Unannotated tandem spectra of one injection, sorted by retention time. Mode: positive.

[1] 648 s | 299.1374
strong (> 40 %): 271.198. medium (10–40 %): 226.145 / 239.136 / 240.167 / 254.171 / 255.214 / 257.167 / 272.178 / 282.165 / 284.191.

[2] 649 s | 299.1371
strong (> 40 %): 271.213. medium (10–40 %): 226.122 / 239.181 / 240.177 / 254.191 / 255.216 / 257.208 / 272.213 / 282.218 / 284.187.

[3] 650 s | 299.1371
strong (> 40 %): 271.207. medium (10–40 %): 226.116 / 239.177 / 240.178 / 254.186 / 255.181 / 257.167 / 272.174 / 282.210 / 284.162.

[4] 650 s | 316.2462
strong (> 40 %): 257.261. medium (10–40 %): 155.187 / 298.263. weak (≤ 10 %): 144.158 / 257.892 / 271.173 / 284.211 / 288.281 / 297.252 / 299.196.

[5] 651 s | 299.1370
strong (> 40 %): 271.201. medium (10–40 %): 226.132 / 239.160 / 240.184 / 254.195 / 255.213 / 257.205 / 272.188 / 282.195 / 284.184.

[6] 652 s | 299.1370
strong (> 40 %): 271.168. medium (10–40 %): 226.128 / 239.148 / 240.151 / 254.172 / 255.211 / 257.153 / 272.165 / 282.161 / 284.171.

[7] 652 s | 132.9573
strong (> 40 %): 88.966 / 101.012 / 105.098. weak (≤ 10 %): 87.071 / 88.091 / 90.052 / 103.110 / 106.117 / 119.054.

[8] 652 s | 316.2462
strong (> 40 %): 257.266. medium (10–40 %): 155.159 / 298.245. weak (≤ 10 %): 144.126 / 256.281 / 271.120 / 284.222 / 288.248 / 299.250 / 316.250.

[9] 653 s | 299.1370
strong (> 40 %): 271.186. medium (10–40 %): 226.117 / 239.137 / 240.161 / 254.164 / 255.183 / 257.173 / 272.179 / 282.160 / 284.172.

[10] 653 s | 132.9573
strong (> 40 %): 88.968 / 101.012 / 105.071. weak (≤ 10 %): 87.004 / 88.026 / 90.055 / 91.078 / 93.080 / 115.061 / 116.042.

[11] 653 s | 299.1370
strong (> 40 %): 271.210. medium (10–40 %): 226.124 / 239.192 / 240.158 / 254.160 / 255.198 / 257.197 / 272.204 / 282.206 / 284.160.

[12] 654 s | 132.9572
strong (> 40 %): 88.980 / 101.043 / 105.087. weak (≤ 10 %): 87.009 / 89.972 / 91.087 / 103.045 / 116.094 / 119.064.

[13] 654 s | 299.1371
strong (> 40 %): 271.251. medium (10–40 %): 226.160 / 239.178 / 240.189 / 254.225 / 255.228 / 257.204 / 272.220 / 282.226 / 284.226.

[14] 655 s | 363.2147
strong (> 40 %): 309.284 / 327.252 / 345.274. medium (10–40 %): 121.112 / 267.216 / 269.240 / 281.252 / 291.261 / 297.279 / 300.363.

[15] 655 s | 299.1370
strong (> 40 %): 271.196. medium (10–40 %): 226.122 / 239.205 / 240.166 / 254.171 / 255.208 / 257.190 / 272.191 / 282.192 / 284.175.

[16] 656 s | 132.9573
strong (> 40 %): 88.976 / 101.037 / 105.099. weak (≤ 10 %): 89.954 / 103.051 / 106.061 / 119.074.

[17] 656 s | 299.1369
strong (> 40 %): 271.210. medium (10–40 %): 226.149 / 239.160 / 240.193 / 254.224 / 255.228 / 257.207 / 272.222 / 282.209 / 284.216.

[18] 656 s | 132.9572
strong (> 40 %): 89.033 / 101.039. weak (≤ 10 %): 88.104 / 91.078 / 115.153 / 119.095.

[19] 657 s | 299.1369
strong (> 40 %): 271.217. medium (10–40 %): 226.106 / 239.132 / 240.136 / 254.179 / 255.216 / 257.174 / 272.185 / 282.140 / 284.173.

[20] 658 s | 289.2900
strong (> 40 %): 107.117. weak (≤ 10 %): 213.149 / 225.103 / 227.080 / 229.236 / 231.237 / 233.237 / 243.259 / 245.223 / 257.200.

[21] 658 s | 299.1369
strong (> 40 %): 271.201. medium (10–40 %): 226.146 / 239.142 / 240.153 / 254.172 / 255.178 / 257.182 / 281.228 / 282.157 / 284.208.

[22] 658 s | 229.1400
strong (> 40 %): 147.037 / 211.109. medium (10–40 %): 129.039 / 193.111 / 212.180. weak (≤ 10 %): 111.066 / 187.135 / 197.113 / 198.939 / 200.952.

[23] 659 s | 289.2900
strong (> 40 %): 106.118. medium (10–40 %): 88.120 / 107.102 / 270.330 / 271.329. weak (≤ 10 %): 102.135 / 245.275.

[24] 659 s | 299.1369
strong (> 40 %): 271.203. medium (10–40 %): 226.174 / 239.165 / 240.166 / 254.163 / 255.223 / 257.201 / 272.205 / 282.219 / 284.185.

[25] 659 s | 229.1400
strong (> 40 %): 147.046 / 211.136. medium (10–40 %): 129.072 / 187.185 / 212.209. weak (≤ 10 %): 141.134 / 193.164 / 197.128 / 199.166 / 201.038.

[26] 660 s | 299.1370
strong (> 40 %): 271.221. medium (10–40 %): 226.172 / 239.173 / 240.200 / 254.214 / 255.239 / 257.209 / 281.278 / 282.205 / 284.201.

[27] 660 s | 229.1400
strong (> 40 %): 147.045 / 211.122. medium (10–40 %): 129.066 / 193.176. weak (≤ 10 %): 111.058 / 141.150 / 187.132 / 197.138 / 201.072 / 212.112.

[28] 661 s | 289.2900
strong (> 40 %): 106.110. medium (10–40 %): 88.122 / 271.312. weak (≤ 10 %): 89.101 / 103.104 / 107.126.

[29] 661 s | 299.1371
strong (> 40 %): 271.215. medium (10–40 %): 226.134 / 239.152 / 240.158 / 254.198 / 255.201 / 257.212 / 281.221 / 282.174 / 284.176.

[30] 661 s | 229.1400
strong (> 40 %): 147.073 / 211.135. medium (10–40 %): 129.067 / 194.247 / 212.211. weak (≤ 10 %): 183.126 / 187.150 / 193.075 / 197.056 / 201.177.

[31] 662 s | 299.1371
strong (> 40 %): 271.193. medium (10–40 %): 239.152 / 240.140 / 254.182 / 255.198 / 257.183 / 272.195 / 281.232 / 282.145 / 284.181.

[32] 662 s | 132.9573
strong (> 40 %): 89.051 / 101.026 / 105.081. weak (≤ 10 %): 87.085 / 88.051 / 90.097 / 91.097 / 106.015 / 115.094 / 119.149.

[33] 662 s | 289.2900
strong (> 40 %): 107.145. medium (10–40 %): 89.124. weak (≤ 10 %): 99.118 / 109.146 / 202.259 / 213.136 / 222.141 / 242.262 / 253.313 / 257.063.

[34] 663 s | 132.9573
strong (> 40 %): 89.014 / 101.021 / 105.106. weak (≤ 10 %): 87.100 / 89.981 / 91.079 / 115.085.

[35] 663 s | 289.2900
strong (> 40 %): 88.121. medium (10–40 %): 107.135. weak (≤ 10 %): 227.272.

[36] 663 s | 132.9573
strong (> 40 %): 88.957 / 101.018 / 105.066. medium (10–40 %): 87.120. weak (≤ 10 %): 88.070 / 90.052 / 106.130 / 115.072.

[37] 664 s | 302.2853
strong (> 40 %): 132.143 / 201.191 / 285.268. medium (10–40 %): 104.104 / 131.153 / 173.123 / 183.161 / 202.182 / 246.302. weak (≤ 10 %): 228.273.

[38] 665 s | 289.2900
strong (> 40 %): 106.114 / 270.338 / 271.324. medium (10–40 %): 88.097 / 102.130. weak (≤ 10 %): 89.104 / 107.104 / 244.294.

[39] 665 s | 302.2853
strong (> 40 %): 132.103 / 201.140 / 285.254. medium (10–40 %): 104.067 / 131.119 / 158.163 / 173.110 / 183.158 / 202.158 / 246.292.

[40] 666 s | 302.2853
strong (> 40 %): 132.103 / 201.160 / 202.159 / 285.271. medium (10–40 %): 103.115 / 104.127 / 131.121 / 173.167 / 183.165 / 246.276.

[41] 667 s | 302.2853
strong (> 40 %): 132.105 / 201.140 / 202.154 / 285.277. medium (10–40 %): 103.107 / 104.140 / 131.132 / 158.153 / 183.147 / 246.287.

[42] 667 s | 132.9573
strong (> 40 %): 88.966 / 100.993 / 105.108. weak (≤ 10 %): 87.003 / 88.104 / 90.116 / 93.079 / 103.053 / 106.144 / 115.130.

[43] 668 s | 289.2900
strong (> 40 %): 106.091 / 270.333. medium (10–40 %): 88.122 / 102.119 / 271.335. weak (≤ 10 %): 89.089 / 226.275 / 244.287 / 245.292.

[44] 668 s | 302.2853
strong (> 40 %): 132.115 / 201.198 / 202.180 / 285.278. medium (10–40 %): 104.128 / 131.112 / 158.154 / 173.191 / 183.195 / 246.310.

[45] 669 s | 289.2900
strong (> 40 %): 88.101. medium (10–40 %): 107.141. weak (≤ 10 %): 271.954.

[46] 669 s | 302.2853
strong (> 40 %): 132.099 / 201.153 / 202.137. medium (10–40 %): 103.095 / 104.106 / 131.120 / 173.158 / 183.162 / 246.269 / 285.227.

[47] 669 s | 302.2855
strong (> 40 %): 132.133 / 201.182 / 202.130. medium (10–40 %): 104.103 / 131.114 / 158.153 / 173.169 / 183.143 / 246.281 / 285.280.

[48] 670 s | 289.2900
strong (> 40 %): 106.116 / 270.329. medium (10–40 %): 88.096 / 102.140 / 271.317. weak (≤ 10 %): 89.099 / 107.092 / 226.282 / 244.306.

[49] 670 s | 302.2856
strong (> 40 %): 132.096 / 201.192 / 202.157. medium (10–40 %): 104.125 / 131.121 / 158.183 / 173.160 / 183.146 / 246.299 / 285.239.

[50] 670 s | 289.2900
strong (> 40 %): 106.140. weak (≤ 10 %): 107.121 / 226.276.

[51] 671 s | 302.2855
strong (> 40 %): 132.120 / 201.170 / 202.175. medium (10–40 %): 104.087 / 131.105 / 158.157 / 173.182 / 183.173 / 246.280 / 285.260.

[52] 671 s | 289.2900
strong (> 40 %): 88.124 / 106.133 / 271.329. medium (10–40 %): 102.133 / 107.114. weak (≤ 10 %): 89.122 / 245.282.

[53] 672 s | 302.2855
strong (> 40 %): 132.125 / 201.139 / 202.142. medium (10–40 %): 103.091 / 104.095 / 131.132 / 173.155 / 183.141 / 246.247 / 285.258.

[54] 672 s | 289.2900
strong (> 40 %): 89.126. medium (10–40 %): 257.240 / 274.069. weak (≤ 10 %): 176.949 / 202.159 / 203.253 / 209.096 / 213.137 / 246.203 / 275.154.

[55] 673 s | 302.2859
strong (> 40 %): 132.124 / 201.185 / 202.184. medium (10–40 %): 103.118 / 104.127 / 131.114 / 173.181 / 183.138 / 246.292 / 285.301.

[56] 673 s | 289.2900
strong (> 40 %): 107.121. medium (10–40 %): 257.212 / 261.179 / 272.055. weak (≤ 10 %): 104.112 / 144.191 / 201.120 / 217.266 / 259.129 / 273.281.

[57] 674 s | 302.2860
strong (> 40 %): 132.082 / 201.127 / 202.095. medium (10–40 %): 104.059 / 131.090 / 158.112 / 173.132 / 183.125 / 246.205 / 285.245.

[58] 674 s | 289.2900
strong (> 40 %): 270.337. medium (10–40 %): 102.140 / 106.132 / 271.310. weak (≤ 10 %): 89.116 / 107.101 / 244.301 / 245.286.

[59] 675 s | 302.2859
strong (> 40 %): 132.102 / 201.144 / 202.141. medium (10–40 %): 104.104 / 131.129 / 158.129 / 173.149 / 183.148 / 246.296 / 285.300.

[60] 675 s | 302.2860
strong (> 40 %): 132.095 / 201.157. medium (10–40 %): 103.093 / 104.101 / 131.135 / 158.132 / 173.127 / 183.114 / 202.131 / 285.273.

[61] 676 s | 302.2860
strong (> 40 %): 132.109 / 201.154 / 202.169. medium (10–40 %): 104.107 / 131.149 / 158.157 / 173.144 / 183.143 / 246.268 / 285.269.

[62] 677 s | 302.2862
strong (> 40 %): 132.148 / 201.193 / 202.192. medium (10–40 %): 104.129 / 131.161 / 158.169 / 173.180 / 183.170 / 246.269 / 285.280.

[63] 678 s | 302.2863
strong (> 40 %): 132.117 / 201.183 / 202.165. medium (10–40 %): 103.132 / 104.130 / 131.116 / 158.171 / 173.146 / 183.150 / 246.284.

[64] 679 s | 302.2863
strong (> 40 %): 132.102 / 201.160 / 202.155. medium (10–40 %): 103.119 / 104.116 / 131.095 / 158.172 / 176.171 / 183.164 / 246.289.

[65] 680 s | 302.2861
strong (> 40 %): 132.103 / 201.166. medium (10–40 %): 103.105 / 104.104 / 131.131 / 158.171 / 176.158 / 183.172 / 202.164 / 246.298.

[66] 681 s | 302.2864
strong (> 40 %): 132.123 / 201.161. medium (10–40 %): 103.119 / 104.103 / 131.134 / 158.135 / 176.133 / 183.151 / 202.154 / 246.282.

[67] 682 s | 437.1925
strong (> 40 %): 303.258. medium (10–40 %): 407.249. weak (≤ 10 %): 159.165 / 243.176 / 259.207 / 304.179 / 377.278 / 391.446 / 405.160 / 419.280.

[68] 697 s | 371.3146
strong (> 40 %): 129.101 / 259.245. medium (10–40 %): 111.112 / 147.105 / 241.256 / 311.139 / 339.171. weak (≤ 10 %): 223.138 / 353.335 / 355.205.

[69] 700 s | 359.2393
strong (> 40 %): 299.052 / 341.374. medium (10–40 %): 185.122 / 313.275 / 315.255 / 327.184. weak (≤ 10 %): 167.201 / 303.205 / 314.330 / 342.410.

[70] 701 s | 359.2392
strong (> 40 %): 299.037 / 341.420. medium (10–40 %): 185.140 / 303.149 / 313.236 / 315.298 / 327.342 / 329.239. weak (≤ 10 %): 167.135 / 331.358.

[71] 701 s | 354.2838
strong (> 40 %): 103.104 / 175.101. medium (10–40 %): 337.183. weak (≤ 10 %): 119.102 / 163.114 / 322.324 / 335.351.

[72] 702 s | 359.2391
strong (> 40 %): 299.085 / 327.228 / 341.338. medium (10–40 %): 185.081 / 303.170 / 313.060. weak (≤ 10 %): 257.223 / 309.352 / 315.372 / 342.807.

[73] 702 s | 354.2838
strong (> 40 %): 103.102 / 175.097. medium (10–40 %): 337.296. weak (≤ 10 %): 119.075 / 163.127 / 322.062 / 335.356.

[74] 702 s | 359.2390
strong (> 40 %): 299.046 / 341.361. medium (10–40 %): 185.161 / 303.265 / 315.310. weak (≤ 10 %): 167.212 / 263.128 / 285.145 / 313.233 / 329.221.

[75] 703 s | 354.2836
strong (> 40 %): 103.079 / 175.091. medium (10–40 %): 337.251. weak (≤ 10 %): 119.115 / 163.198 / 322.143.

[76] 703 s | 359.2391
strong (> 40 %): 299.064 / 341.335. medium (10–40 %): 185.099 / 303.297 / 313.280 / 315.266 / 327.212. weak (≤ 10 %): 285.263 / 295.281 / 316.286.

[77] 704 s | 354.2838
strong (> 40 %): 103.084 / 175.121. medium (10–40 %): 337.316. weak (≤ 10 %): 119.127 / 163.160 / 322.292.

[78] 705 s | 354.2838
strong (> 40 %): 103.092 / 175.086. medium (10–40 %): 337.189. weak (≤ 10 %): 119.083 / 163.165 / 322.353.

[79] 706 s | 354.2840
strong (> 40 %): 103.127 / 175.107. medium (10–40 %): 337.338. weak (≤ 10 %): 163.162 / 309.277 / 322.336 / 335.363.

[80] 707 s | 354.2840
strong (> 40 %): 103.128 / 175.172. medium (10–40 %): 337.353. weak (≤ 10 %): 119.106 / 163.171 / 309.233 / 335.173.

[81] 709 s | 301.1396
strong (> 40 %): 245.122 / 283.305. medium (10–40 %): 170.997 / 227.253 / 255.270 / 256.233 / 257.247 / 258.229 / 269.156 / 272.301.

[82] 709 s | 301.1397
strong (> 40 %): 245.086 / 283.278. medium (10–40 %): 170.985 / 241.231 / 255.211 / 257.200 / 258.231 / 269.127 / 272.221. weak (≤ 10 %): 273.288.

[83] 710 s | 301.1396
strong (> 40 %): 245.101 / 283.279. medium (10–40 %): 171.044 / 241.238 / 255.177 / 257.182 / 269.300 / 272.325. weak (≤ 10 %): 258.320 / 286.245.

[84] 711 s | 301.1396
strong (> 40 %): 245.081 / 283.217. medium (10–40 %): 171.105 / 241.204 / 255.229 / 257.235 / 269.111 / 273.279. weak (≤ 10 %): 256.290 / 272.253.

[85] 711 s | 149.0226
strong (> 40 %): 117.013 / 121.090. medium (10–40 %): 93.127 / 119.029. weak (≤ 10 %): 85.085 / 105.087 / 122.125 / 131.134 / 132.115 / 145.085.

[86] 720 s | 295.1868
strong (> 40 %): 183.024 / 232.910 / 277.269. medium (10–40 %): 263.250 / 265.192. weak (≤ 10 %): 223.080 / 250.278 / 251.079 / 259.310 / 267.280.

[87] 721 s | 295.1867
strong (> 40 %): 183.037 / 232.892 / 277.247. medium (10–40 %): 263.196 / 265.119. weak (≤ 10 %): 249.246 / 251.108 / 264.162 / 267.233 / 279.172.

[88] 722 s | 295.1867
strong (> 40 %): 182.986 / 232.899 / 277.323. medium (10–40 %): 263.076. weak (≤ 10 %): 222.962 / 237.107 / 251.146 / 253.136 / 259.138 / 265.178.

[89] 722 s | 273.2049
strong (> 40 %): 143.032 / 161.053. medium (10–40 %): 241.101. weak (≤ 10 %): 111.066 / 129.093 / 227.258 / 229.214 / 230.183 / 245.079 / 255.188.

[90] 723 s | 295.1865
strong (> 40 %): 183.065 / 232.878. medium (10–40 %): 263.214 / 277.326. weak (≤ 10 %): 233.814 / 250.271 / 251.112 / 259.272 / 265.191 / 266.298.

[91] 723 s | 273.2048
strong (> 40 %): 143.067 / 161.061. medium (10–40 %): 241.199. weak (≤ 10 %): 111.113 / 129.059 / 215.259 / 228.184 / 229.121 / 230.186 / 243.192.

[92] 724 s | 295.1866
strong (> 40 %): 183.086 / 232.871. medium (10–40 %): 263.306 / 277.258. weak (≤ 10 %): 219.148 / 245.242 / 251.204 / 253.219 / 264.204 / 265.070.

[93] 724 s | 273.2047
strong (> 40 %): 143.058 / 161.068. medium (10–40 %): 241.158. weak (≤ 10 %): 111.059 / 129.061 / 227.227 / 228.247 / 230.245 / 243.047 / 255.305.

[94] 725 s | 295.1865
strong (> 40 %): 183.036 / 232.896 / 277.259. weak (≤ 10 %): 218.953 / 223.061 / 233.975 / 251.136 / 265.191 / 267.253 / 280.335.

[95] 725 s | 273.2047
strong (> 40 %): 143.084 / 161.091. medium (10–40 %): 241.242. weak (≤ 10 %): 111.106 / 129.057 / 215.185 / 230.205 / 243.169 / 245.136 / 255.267.

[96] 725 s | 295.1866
strong (> 40 %): 183.054 / 232.899. medium (10–40 %): 263.244 / 277.339. weak (≤ 10 %): 250.300 / 251.198 / 252.153 / 264.205 / 265.121 / 281.146.

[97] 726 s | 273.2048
strong (> 40 %): 143.081 / 161.086. medium (10–40 %): 241.157. weak (≤ 10 %): 111.151 / 129.038 / 227.136 / 228.156 / 229.238 / 230.186 / 255.263.

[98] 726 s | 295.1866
strong (> 40 %): 183.068 / 232.913. medium (10–40 %): 251.167 / 263.267 / 264.901 / 277.292. weak (≤ 10 %): 233.997 / 237.249 / 267.243 / 280.317.

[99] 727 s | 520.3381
strong (> 40 %): 502.313 / 502.948. weak (≤ 10 %): 185.130 / 258.250 / 443.411.

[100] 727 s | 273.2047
strong (> 40 %): 143.082 / 161.069. medium (10–40 %): 241.248. weak (≤ 10 %): 129.074 / 228.174 / 229.151 / 230.081 / 243.238 / 245.209 / 255.316.

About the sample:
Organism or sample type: Homo sapiens
Acquired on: LTQ Orbitrap Velos (Thermo Scientific)
Study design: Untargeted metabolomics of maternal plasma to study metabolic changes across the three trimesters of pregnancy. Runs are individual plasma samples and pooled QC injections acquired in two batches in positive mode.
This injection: material: maternal plasma
Title: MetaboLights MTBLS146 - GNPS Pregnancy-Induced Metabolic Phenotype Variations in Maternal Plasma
